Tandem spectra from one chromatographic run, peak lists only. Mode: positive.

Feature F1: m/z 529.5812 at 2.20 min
512.1869	32
473.1529	16
470.2755	100
469.2766	18
459.1570	9
417.1622	22
417.1416	4
361.1001	16
335.1816	4
311.2549	7
119.0878	3
113.0973	22
104.1086	3
95.0842	2
59.0599	4

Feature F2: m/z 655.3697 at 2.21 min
638.3051	19
637.3062	27
595.5222	19
582.2359	9
554.2603	21
553.4571	8
553.2304	8
535.4556	20
535.4283	9
459.2764	14
449.1484	18
431.1388	9
377.3123	8
377.2727	21
377.1959	19
301.2103	71
301.1368	51
125.1065	100

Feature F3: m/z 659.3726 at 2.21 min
659.3722	100
642.4237	3
599.4244	3
599.3622	3
599.1653	8
597.3857	3
460.2630	2
459.2854	8
355.2699	3
301.1502	2
171.1461	3
171.1339	1
171.1201	1
133.0875	2
129.1353	3
129.1018	39
128.1220	2
87.0540	4

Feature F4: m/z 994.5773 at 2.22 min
994.5717	100
977.4066	2
921.3719	2
865.3126	1
580.3754	6
531.2690	1
508.2749	1
506.2434	7
489.2167	14
464.3131	45
446.3102	2
433.1494	3
377.0913	2
310.3002	1
292.2960	1

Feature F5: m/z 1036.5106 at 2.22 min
1036.5117	70
548.2973	44
531.2732	100
506.3606	8
411.1815	3
397.2013	5
119.0840	3

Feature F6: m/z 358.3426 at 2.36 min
358.3387	29
341.3040	5
341.2682	3
341.0937	100
323.3008	4
305.2829	3
299.1904	3
287.2638	3
285.2710	2
281.2488	3
256.9659	30
247.0565	3
167.0883	3
98.9759	3
88.1149	3
59.0630	32

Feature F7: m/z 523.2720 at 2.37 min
523.2707	100
505.3810	2
505.3520	1
463.2264	1
403.2079	3
382.3045	1
338.2768	1
331.1564	1
331.1368	2
327.2102	1
235.1460	2
185.0811	1
184.0732	2
59.0632	11

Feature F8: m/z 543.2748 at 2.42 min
543.2780	100
526.4248	9
508.3620	3
483.2148	3
330.2091	17
329.2084	26
328.2114	20
327.2232	2
197.1302	2
180.1190	2
179.1146	2
177.1066	2
134.0915	3
133.0856	9
129.0988	2
89.0638	3
59.0704	4
59.0627	9

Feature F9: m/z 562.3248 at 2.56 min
562.3179	100
545.2895	29
531.2775	6
531.2545	3
503.2544	12
502.2644	1
433.1504	2
411.2078	4
397.2028	2
377.0987	1
284.2931	1
277.1359	1
263.1273	2
243.0989	2
133.1023	4
119.0854	6
104.1054	2
59.0638	1

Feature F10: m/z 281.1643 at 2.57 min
281.1660	26
207.0922	21
206.0871	10
205.0841	2
151.0282	100
150.0259	88
149.0223	61
123.0296	5
122.0328	4
121.0302	5

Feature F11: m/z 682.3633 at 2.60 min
682.3636	100
637.3040	22
581.2408	11
525.1790	2

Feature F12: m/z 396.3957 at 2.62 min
396.3938	100
379.3322	2
355.2214	1
353.3592	28
339.3362	7
310.3150	10
308.2926	5
308.2746	1
295.2114	2
295.1897	3
217.1902	1
149.0963	1
98.0958	2
89.1060	1
84.0852	1
70.0673	8

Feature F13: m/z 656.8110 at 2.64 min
656.8073	22
654.3320	9
648.2941	2
640.3151	11
639.3100	100
638.3096	4
637.3041	52
584.2504	3
583.2485	35
582.2455	9
581.2379	17
527.1860	8
526.1859	4
525.1815	4
393.0847	2

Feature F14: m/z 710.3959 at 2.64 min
710.3875	100
637.3007	66
581.2389	20
525.1797	5
74.0968	7

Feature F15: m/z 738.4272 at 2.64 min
738.4170	100
736.0825	1
736.0407	1
659.2877	1
637.3024	21
581.2441	6
525.1872	1
102.1278	18
102.0903	2
101.1076	1

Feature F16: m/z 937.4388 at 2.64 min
937.4385	100
659.2846	88
301.1394	36

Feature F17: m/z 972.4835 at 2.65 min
972.4795	35
655.3330	3
654.3312	38
638.3095	9
637.3042	100
581.2411	13

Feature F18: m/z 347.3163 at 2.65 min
330.0760	34
330.0068	11
329.2099	11
303.0061	44
254.0044	20
151.0980	100
133.0975	7
133.0584	7
132.0793	36
101.0567	6
89.0579	27

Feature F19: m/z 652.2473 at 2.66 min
643.2937	8
637.3079	8
635.3337	3
635.2913	100
634.3949	3
582.2408	4
579.2296	10
185.0789	7
184.0750	15

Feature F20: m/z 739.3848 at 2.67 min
709.3076	4
661.2761	5
638.3068	100
637.3007	32
582.2443	29
581.2407	20
526.1797	10
525.1685	6
103.1309	21
103.0880	19
103.0325	5
102.1278	71
102.0929	10

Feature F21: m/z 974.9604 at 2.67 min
974.9586	90
966.4553	5
660.2905	6
659.2852	65
655.3318	3
654.3306	24
639.3071	5
638.3078	13
637.3052	100
581.2397	13
525.1785	2

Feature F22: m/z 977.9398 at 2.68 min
977.9382	100
660.2880	30
659.7852	5
659.2852	67

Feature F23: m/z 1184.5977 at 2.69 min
1184.5992	59
654.3328	5
637.3036	11
548.2979	13
531.2739	100
411.1805	2
397.2009	5
119.0855	2

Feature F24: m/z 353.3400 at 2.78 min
336.3269	29
335.3158	7
321.2766	5
308.2969	100
293.2446	3
270.1050	3
265.1351	2
191.1812	3
151.1497	4
137.1322	3
135.1206	3
123.1175	3
111.1178	3
109.1015	3
97.1009	4
75.1011	4
74.0960	13
69.0718	3

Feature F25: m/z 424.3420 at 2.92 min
424.3466	100
407.3199	57
389.3138	3
353.3591	3
336.3235	5
323.2300	5
315.2672	22
308.2942	26
301.1330	3
297.2564	7
239.1482	15
203.1787	5
191.1771	3
189.1646	3
177.1263	3
133.0883	2
121.0998	2
119.0859	3

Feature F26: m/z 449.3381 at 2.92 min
449.3374	100
414.3581	3
368.3457	1
367.2462	1
295.3292	2
295.3135	2
128.9494	1
59.0621	28

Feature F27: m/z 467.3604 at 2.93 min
465.8487	3
449.3217	59
424.2918	5
393.2963	11
313.3293	52
312.3266	8
295.3186	100
294.3136	21
155.0094	4

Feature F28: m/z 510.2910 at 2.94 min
510.2928	100
508.7637	1
493.4121	2
492.3667	1
492.3404	3
467.2476	2
449.2391	31
283.1747	4
184.0726	9
167.9806	5
133.0857	1
104.1067	6
89.0599	1
86.0979	1

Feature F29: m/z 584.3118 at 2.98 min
584.3073	87
567.4402	5
549.4457	4
539.2543	100
526.2661	14
524.2520	7
524.2180	4
510.2965	4
483.2080	4
371.2272	2
301.1414	6
253.1248	3
231.0732	18
219.1733	6
170.1306	2
159.0780	22
131.0829	6
107.0474	2

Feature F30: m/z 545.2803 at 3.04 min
545.2754	53
435.1692	100
379.1053	9
229.0018	28
183.0407	12
165.0304	3

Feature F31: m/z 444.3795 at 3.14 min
444.3790	100
427.3735	4
427.3396	4
427.3080	3
399.3012	4
399.2348	3
384.2720	7
384.2470	24
377.3445	4
367.3178	3
363.2910	4
342.2420	4
324.2258	63
323.2215	21
310.2099	35
309.2100	8
185.1172	5
59.0624	18

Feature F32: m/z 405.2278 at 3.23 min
405.2298	69
364.2534	14
345.2152	17
341.2384	10
327.9716	3
327.2847	8
323.2259	100

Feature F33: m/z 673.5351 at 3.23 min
673.5344	78
613.5048	2
389.2628	6
367.2828	17
329.2422	100

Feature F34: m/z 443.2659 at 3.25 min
383.2463	34
341.2379	4
323.2260	100
309.2098	41

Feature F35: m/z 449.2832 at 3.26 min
449.2833	36
414.3542	5
408.3170	2
405.2697	3
393.0696	4
389.2614	33
367.2811	100
337.0051	2
315.2250	6
104.9920	10
59.0625	43

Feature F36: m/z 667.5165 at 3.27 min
667.5195	100
665.3856	1
625.4936	1
607.5016	12
383.2478	3
327.2205	1
323.2257	13
309.2112	17

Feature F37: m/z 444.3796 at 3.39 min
444.3782	100
427.3988	1
427.3810	3
427.3652	2
427.3305	2
427.2384	1
426.3432	1
403.1847	1
395.3545	1
395.3100	2
384.2538	7
324.2289	18
323.2374	2
323.2193	2
310.2022	1
301.1379	1
185.1201	3
59.0624	26

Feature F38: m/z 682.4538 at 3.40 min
682.4539	100
665.3433	7
637.3409	92
609.2761	2
581.2794	14
531.2740	4
353.1896	7
297.1234	2
59.0624	9

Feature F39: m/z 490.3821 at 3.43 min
490.3861	100
473.3630	14
455.4019	4
455.3703	5
455.3307	64
318.1090	7
313.2827	6
313.2711	18
143.0702	3
100.1131	33

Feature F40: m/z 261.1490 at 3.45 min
242.9585	6
201.0561	8
201.0195	30
178.0938	5
165.1612	2
160.0348	14
160.0200	11
159.9973	28
159.0249	2
158.9946	2
140.9995	7
139.9981	4
99.9747	4
98.9756	100

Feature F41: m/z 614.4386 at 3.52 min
614.4335	100
579.5020	3
569.3851	23
569.3287	3
554.3478	7
554.2578	10
554.2344	7
554.1801	2
553.2460	5
532.3246	2
519.0908	2
489.0536	2
459.0086	5
336.1288	2
301.1573	1
219.1690	1
119.0923	1
119.0832	6

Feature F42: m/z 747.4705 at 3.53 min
747.4730	100
730.4474	26
674.4179	11
674.3781	32
649.5127	18
618.3157	96
606.5527	4
562.2518	46
544.2538	4
506.1940	37
456.2155	6
438.1961	4
400.1534	6
294.1111	5
276.0947	9
184.0736	3
178.0938	3
177.0898	11

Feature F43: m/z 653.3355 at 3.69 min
636.4528	3
636.3287	100
635.3403	3
635.3167	3
597.2199	42
593.2842	3
580.2650	19
579.2574	2
541.1561	25
524.2057	8
523.2203	2
447.1690	12
413.2663	5
409.0668	5
369.1810	58
329.0869	3
181.0226	3

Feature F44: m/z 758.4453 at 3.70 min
758.4492	100
723.5096	1
700.4789	2
698.3233	1
676.3333	1
676.2562	3
657.3050	2
643.5620	2
573.4802	1
540.2328	2
537.3481	1
503.0986	1
413.2729	5
368.2974	3
368.2450	2
365.2351	2
184.0707	11
88.1122	5

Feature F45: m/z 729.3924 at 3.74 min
729.4002	100
712.5535	3
712.4998	2
694.5039	1
669.1565	1
588.5480	3
451.3394	1
451.3049	2
413.2695	1
391.2760	2
390.2758	4
340.2869	4
339.3028	1
339.2825	1
339.1832	2
339.1347	1
184.0775	1
59.0624	3

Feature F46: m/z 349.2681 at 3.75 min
349.2723	100
331.9520	2
296.9224	7
286.8944	1
149.0219	1
144.9256	1
113.0575	1
86.0976	2
71.0597	5

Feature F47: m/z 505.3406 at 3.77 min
505.3398	100
496.8746	4
488.3624	1
488.2896	5
460.2968	1
447.3819	2
447.3615	1
392.3004	1
392.2829	4
391.2624	2
384.8856	1
337.2264	1
187.1491	1
177.1121	2
174.1286	1
134.0630	1
115.0849	1
59.0632	15

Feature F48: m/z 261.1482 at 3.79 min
261.1463	23
244.1846	37
242.9627	16
203.0230	7
160.0366	20
160.0008	30
159.0289	54
158.9920	25
141.0042	17
140.9640	25
140.0016	39
99.9815	28
99.0087	5
98.9751	100

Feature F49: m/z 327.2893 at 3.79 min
327.2863	27
310.2184	17
309.2843	34
309.2719	54
285.1669	11
251.0031	79
239.2415	10
233.0345	17
219.2149	10
215.0209	44
174.9932	58
153.0742	17
153.0633	14
152.0616	37
151.0605	12
98.9845	100
77.0404	13
59.0608	9

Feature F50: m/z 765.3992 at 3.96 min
765.3961	31
748.3715	100
542.2050	24
486.1409	3
378.1818	4
294.0870	2

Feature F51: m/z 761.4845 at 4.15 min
761.4836	100
744.4589	9
688.3999	3
632.3369	1
219.1736	64
184.0713	2
179.1065	3

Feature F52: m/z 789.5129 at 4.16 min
789.5217	100
604.5378	15
603.5429	2
397.2853	1
340.2862	1
219.1749	1
185.0763	1
184.0722	4

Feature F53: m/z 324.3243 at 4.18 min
324.3269	100
307.2070	1
289.1933	1
279.1585	31
279.0899	3
263.9828	1
205.0857	15
149.0225	38
86.0958	2

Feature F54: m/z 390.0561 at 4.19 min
373.3221	100
372.3177	19
355.3223	32
355.2958	17
355.2813	11
349.0647	6
341.3029	17
326.3027	7
311.2924	28
311.2714	6
261.2003	23
242.1970	7
149.0241	11
131.0605	9
130.0597	12
129.0545	28
112.0469	7
57.0737	7

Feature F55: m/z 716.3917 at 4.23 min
699.4736	7
699.3746	100
601.5333	11
601.5090	9
565.3220	7
565.2939	31
563.2932	8
539.2798	6
497.1989	10
431.2370	4
431.2222	9
421.1962	4
417.2385	3
413.2162	3
395.2040	3
119.0858	13

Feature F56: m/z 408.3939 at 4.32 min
408.3904	5
391.2833	83
279.1579	13
261.1487	5
167.0329	18
149.0226	100
113.1331	4
71.0865	3

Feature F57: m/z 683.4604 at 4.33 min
683.4571	100
681.2582	2
666.3525	11
642.2794	17
623.2759	1
546.2659	2
532.2830	2
442.1895	1
413.2675	2
307.1155	1
301.1396	1
293.2228	1
279.1178	1
237.1633	1
133.0645	1
119.0840	1
88.1115	1
59.0619	3

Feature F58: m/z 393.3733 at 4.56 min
393.3696	30
281.1664	14
280.1635	6
263.1629	3
169.0396	11
168.0356	10
167.0323	13
151.0281	50
150.0252	82
149.0223	100
114.1368	2
113.1332	3
109.1016	20
71.0857	5
67.0577	3
57.0718	2

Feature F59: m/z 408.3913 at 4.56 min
408.3881	11
391.2816	59
279.1579	8
261.1483	4
167.0342	15
149.0228	100
113.1327	2
71.0880	3

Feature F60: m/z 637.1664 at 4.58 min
637.1663	100
621.3111	4
620.3116	3
620.2939	5
581.1038	77
479.0877	6
463.0629	3
417.0813	5
328.9721	2
315.0579	2
164.9529	3

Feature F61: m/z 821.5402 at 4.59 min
821.5497	96
804.5281	18
804.4749	4
786.5092	100
702.4443	5
636.5340	3
603.3194	11
602.3089	6
568.3922	5
568.3325	29
512.2676	10
431.3813	4
431.2333	3
385.1583	6
384.1573	10
350.1700	37
219.1741	11
201.1565	8

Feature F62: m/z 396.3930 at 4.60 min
396.3926	100
379.3875	2
379.3284	4
379.3009	11
353.3488	2
351.3498	8
351.3274	2
338.3451	4
296.2760	4
295.1850	2
107.0886	2
101.0626	3
59.0627	90

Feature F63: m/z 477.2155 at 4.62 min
477.2206	8
417.1604	100
361.0975	46
335.1780	60
305.0338	19
297.1245	2
279.1148	34
271.2052	21
243.1744	5
241.0638	2
223.0519	18
215.1433	11
213.1644	4
205.0396	2
193.0407	3
159.0798	3
147.1169	2
57.0725	2

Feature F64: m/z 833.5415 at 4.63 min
833.5433	100
798.5015	3
770.5125	3
760.4369	1
704.4016	4
704.3657	3
703.3862	2
648.3253	8
643.2938	2
592.2664	15
498.2253	3
486.2289	3
417.1592	63
219.1745	4
163.1099	2

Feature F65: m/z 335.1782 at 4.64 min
335.1758	100
283.1417	7
281.1286	5
279.1292	4
279.1116	6
277.1245	4
271.2047	21
269.1921	4
256.9648	7
256.1903	4
243.1741	15
241.1568	4
223.0505	5
215.1392	6
213.1629	5
213.1267	3
205.0435	4
149.0207	5

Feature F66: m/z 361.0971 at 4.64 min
361.0949	100
331.0779	3
305.1378	6
305.0317	16
301.1566	3
301.1362	19
279.1245	7
249.0773	4
241.0680	2
240.9891	5
229.0058	5
223.0543	11
215.1437	5
165.0271	5
164.0779	10
147.0171	5
141.0673	3
91.0541	2

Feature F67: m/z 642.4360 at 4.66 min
642.4333	73
625.4099	100
625.3200	47
624.3181	4
569.2573	4
568.2539	2
513.1978	5
512.1965	4
505.3524	20
491.3374	4
487.3397	9
385.2950	13
239.2353	5
119.0841	17
105.0715	2

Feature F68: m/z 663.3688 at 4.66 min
663.3664	100
622.3220	9
622.2993	1
621.3190	2
621.3022	10
607.3797	2
605.3216	6
603.3260	3
586.3019	1
512.3232	1
510.1795	1
509.1882	5
495.2628	2
453.1304	3
335.1777	2
59.0638	3

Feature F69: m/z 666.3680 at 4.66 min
666.3665	100
621.3092	99
565.2452	11
509.1839	12
453.1214	3
433.1526	2
335.1747	2

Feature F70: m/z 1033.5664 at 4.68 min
1033.5676	100
643.2888	70
413.2646	37

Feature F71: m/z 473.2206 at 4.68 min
473.2218	49
417.1596	100
361.1915	6
361.0957	10
305.0329	4
229.0005	3
210.9921	2
165.0309	4
147.1152	3
147.0193	9

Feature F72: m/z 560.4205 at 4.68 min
560.4218	100
525.4136	3
517.3308	1
482.3093	2
473.3054	3
383.3145	7
88.1122	24

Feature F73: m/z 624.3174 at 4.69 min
624.3173	100
568.2572	14
567.2534	5
512.1876	16
511.1936	10
510.1870	3
456.1332	3
455.1243	3
454.1252	1
337.1801	1
336.1773	2
281.1196	2
280.1176	2
273.2111	1
272.2071	1
225.0544	1
224.0542	2
223.0497	2

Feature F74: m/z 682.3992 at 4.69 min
622.3129	100
621.3092	23
566.2515	26
565.2466	8
510.1886	24
509.1854	12
454.1267	5
453.1205	3
336.1804	5
335.1771	4
280.1171	2
279.1141	3
272.2094	2
223.0515	2

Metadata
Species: Mus musculus
Time: 24 weeks of age
Strain: C57BL/6
Treatment: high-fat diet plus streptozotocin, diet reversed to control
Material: sciatic nerve
Project: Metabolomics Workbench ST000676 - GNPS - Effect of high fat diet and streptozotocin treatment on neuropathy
